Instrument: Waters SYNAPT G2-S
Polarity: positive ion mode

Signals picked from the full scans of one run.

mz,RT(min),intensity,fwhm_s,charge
245.645,15.99,5.8e2,4,-
366.226,15.99,5.6e2,2,-
366.254,15.99,5.6e2,10,-
493.286,16.03,9.8e2,4,-
365.229,16.05,1.0e3,3,-
638.305,16.05,6.0e2,9,-
599.343,16.06,7.3e2,10,-
546.327,16.06,7.3e2,6,-
302.191,16.06,1.0e3,26,-
327.224,16.06,6.7e2,17,-
448.273,16.11,1.1e3,12,-
324.707,16.14,1.3e3,39,-
420.285,16.14,9.6e2,22,-
479.277,16.14,9.3e2,24,1
279.673,16.14,8.1e2,13,-
275.179,16.18,1.2e3,12,-
337.212,16.18,1.1e3,12,-
373.738,16.18,9.9e2,13,-
262.198,16.18,9.4e2,10,-
292.138,16.18,9.1e2,6,-
635.311,16.18,6.9e2,8,-
341.713,16.18,6.3e2,15,-
625.362,16.18,6.3e2,43,-
547.320,16.18,6.1e2,25,-
380.747,16.18,5.8e2,16,-
330.207,16.19,1.1e3,13,-
327.234,16.19,8.8e2,28,-
516.298,16.19,7.8e2,14,-
398.257,16.19,7.7e2,23,-
357.727,16.19,6.4e2,27,-
422.235,16.19,6.1e2,16,-
360.224,16.19,6.1e2,13,-
488.278,16.19,5.7e2,38,-
648.377,16.21,1.3e3,39,-
239.143,16.21,1.2e3,12,-
559.320,16.21,1.1e3,66,-
268.680,16.21,1.1e3,20,-
512.275,16.21,9.7e2,24,1
245.642,16.21,9.2e2,13,-
711.067,16.21,8.4e2,17,-
